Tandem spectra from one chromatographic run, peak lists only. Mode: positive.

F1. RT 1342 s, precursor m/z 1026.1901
742.9755:28 728.9221:100 668.9530:17 654.9006:33 608.9923:13 594.9373:58 534.9681:42 460.9501:33 400.9842:25 344.9752:10 341.0165:16 299.0602:13 281.0511:25 225.0416:13 221.0843:50 207.0308:10 149.0446:56 147.0653:34

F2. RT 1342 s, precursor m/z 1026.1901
1008.8950:16 993.0245:100 992.3574:16 904.9190:40 830.9482:4 817.0195:5

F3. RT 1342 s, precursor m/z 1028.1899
1011.0652:12 994.9379:100 906.9831:27 906.1121:5

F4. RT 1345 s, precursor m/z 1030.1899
1013.2396:12 1012.5909:6 997.0743:100 996.1575:13 908.9860:30 908.0648:8 906.9929:5

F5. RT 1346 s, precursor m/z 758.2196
475.0036:7 429.0886:17 415.0365:53 359.0284:35 355.0696:41 344.9761:10 341.0176:74 326.9656:13 299.0614:48 285.0095:9 281.0511:100 266.9990:7 239.0950:9 225.0428:19 221.0843:46 207.0323:13 149.0448:45 147.0656:25

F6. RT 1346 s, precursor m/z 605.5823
588.4991:100 570.5418:86 569.7310:5 346.3693:74 300.2260:6 299.2789:90

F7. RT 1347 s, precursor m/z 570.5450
496.5084:7 328.2939:15 299.2303:40 272.2558:100 271.2669:11 254.2594:24 225.1418:49 207.1768:5 158.1526:5 151.1174:5 148.9976:9 137.0375:5 134.9927:13 123.0572:6 121.0348:5

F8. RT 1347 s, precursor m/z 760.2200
417.0340:42 415.0359:28 361.0259:22 359.0277:27 357.0671:25 355.0694:32 343.0152:44 342.0175:28 341.0172:57 301.0591:22 299.0611:47 283.0480:41 282.0513:35 281.0508:100 225.0428:23 221.0841:53 149.0447:66 147.0654:36

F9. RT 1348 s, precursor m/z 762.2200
418.0343:32 417.0338:56 361.0258:42 357.0674:44 344.0153:31 343.0154:75 342.0175:35 341.0172:35 301.0587:49 299.0613:35 283.0482:100 282.0512:56 281.0510:84 223.0805:35 221.0842:57 184.0732:53 149.0447:75 147.0656:41

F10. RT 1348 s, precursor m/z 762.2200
638.5523:23 507.0021:92 506.0328:63 505.0013:82 504.0275:23 502.9934:12 432.9850:37 432.0043:27 430.9885:59 430.0369:19 357.0438:19 342.9534:23 300.9943:15 284.9733:21 283.9734:33 282.9750:100 281.9850:53 280.9529:66

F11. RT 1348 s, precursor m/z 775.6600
757.6335:11 756.6467:6 186.0258:7 185.0388:24 184.0318:100

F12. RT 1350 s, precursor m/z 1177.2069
1161.0023:22 1144.9933:9 1143.8726:10 1143.0356:98 1142.2867:25 1129.0337:78 1128.2029:29 1071.0684:16 1054.9854:9 1040.9789:100 1040.1217:19 1038.8879:9 968.1759:4 966.9032:11 952.7534:9 893.0471:8 878.8229:5 699.5836:4

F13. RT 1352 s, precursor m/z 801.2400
783.6928:6 782.7288:12 185.0204:17 184.0436:100

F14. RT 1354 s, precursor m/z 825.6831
807.6516:17 766.5790:21 765.6362:8 184.0307:100

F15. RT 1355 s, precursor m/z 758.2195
475.0028:6 429.0882:15 415.0361:50 359.0281:34 355.0694:42 344.9757:10 341.0174:70 326.9648:12 299.0612:48 285.0095:8 281.0508:100 266.9986:7 239.0949:10 225.0427:18 221.0841:46 207.0321:12 149.0447:44 147.0655:25

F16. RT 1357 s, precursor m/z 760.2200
417.0338:40 416.0356:19 415.0360:26 361.0253:22 357.0672:24 355.0693:30 343.0154:40 342.0172:27 341.0173:51 299.0612:41 283.0483:36 282.0511:35 281.0506:90 225.0431:23 221.0839:48 184.0730:100 149.0445:62 147.0654:32

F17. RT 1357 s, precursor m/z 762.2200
638.5844:100 418.0354:4 417.0341:5 361.0260:5 357.0678:5 343.0149:10 301.0587:7 299.0614:5 283.0481:12 282.0510:6 281.0509:8 221.0842:8 184.0731:32 149.0448:9 147.0650:6 146.9817:14

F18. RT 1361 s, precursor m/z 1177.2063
1161.2240:59 1160.4457:45 1144.9835:13 1142.9786:100 1129.0946:69 1070.9126:19 1058.6444:5 1055.1544:23 1041.0448:52 1039.2056:15 967.1926:24 965.3284:9 953.0161:29 850.6829:10 828.4352:5 814.7134:8 616.6964:6 388.1010:8

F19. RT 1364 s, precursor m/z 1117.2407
842.0031:6 832.3782:6 733.9373:6 630.6270:8 613.5908:7 608.5038:7 601.7076:6 576.6062:6 568.2664:6 301.9665:7 281.2658:8 280.2631:13 264.2691:9 263.2560:48 262.2524:100 250.2507:8 229.9884:6 184.0677:7

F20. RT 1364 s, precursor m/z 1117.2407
1101.0120:41 1085.0491:11 1083.0178:26 1069.0264:32 1011.0815:42 994.8017:94 981.0637:17 956.6994:11 955.6708:41 907.0485:18 793.6292:14 632.5857:15 631.6060:100 630.4748:22 613.5414:57 612.5604:29 263.2440:13 262.2378:17

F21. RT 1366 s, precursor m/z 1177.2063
1168.5259:17 1160.1399:100 1142.3102:34 1141.5475:41 1139.8245:13 1128.1393:79 1119.3418:26 1116.9603:50 1091.0215:32 1088.8947:14 1070.6012:20 1069.9888:18 1059.4441:55 1054.2897:19 1040.1116:58 966.0223:24 952.0784:35 772.6793:17

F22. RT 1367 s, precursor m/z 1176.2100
1158.9135:60 1157.6956:41 1143.1093:24 1141.2416:40 1127.0723:52 1118.3789:21 1101.8815:25 1087.8461:73 1068.7677:28 1053.1279:23 1038.9048:100 1014.6130:24 964.9727:71 861.4730:24 837.6805:15 811.0557:26 806.4371:14 595.9429:22

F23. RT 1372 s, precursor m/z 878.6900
186.0374:5 184.9951:19 184.0368:100

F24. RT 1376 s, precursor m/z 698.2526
369.1212:7 355.0697:9 299.0612:21 295.1028:22 281.0508:45 239.0948:21 225.0426:53 221.0841:100 207.0321:32 149.0447:40 147.0655:21

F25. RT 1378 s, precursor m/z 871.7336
853.8936:20 826.5525:5 825.6247:14 813.5390:57 812.3091:100 800.7984:22 782.9430:9 777.1658:5 746.4981:8 700.9091:20 688.5989:61 633.3323:7 601.4259:5 597.4147:12 560.4386:15 538.2766:9 269.0465:8 268.1703:22

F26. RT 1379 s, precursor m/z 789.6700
771.5792:7 770.5685:11 184.9642:18 183.9912:100

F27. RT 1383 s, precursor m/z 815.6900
797.6425:23 186.0425:8 185.0712:25 184.0856:100

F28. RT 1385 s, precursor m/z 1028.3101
311.0977:6 239.0758:17 238.0796:25 237.0790:100 223.0635:5 163.0599:4

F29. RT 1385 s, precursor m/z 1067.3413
1050.9036:6 1013.2855:5 1012.6678:100 1011.7408:25 956.6378:7

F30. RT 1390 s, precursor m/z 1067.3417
1065.6350:4 1049.6089:10 1048.7701:15 1011.5433:100 1009.6973:4 1008.6677:8 1006.6874:7 979.2224:6 955.2839:10 904.9971:6

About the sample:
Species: Homo sapiens
MS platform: LTQ Velos ETD
This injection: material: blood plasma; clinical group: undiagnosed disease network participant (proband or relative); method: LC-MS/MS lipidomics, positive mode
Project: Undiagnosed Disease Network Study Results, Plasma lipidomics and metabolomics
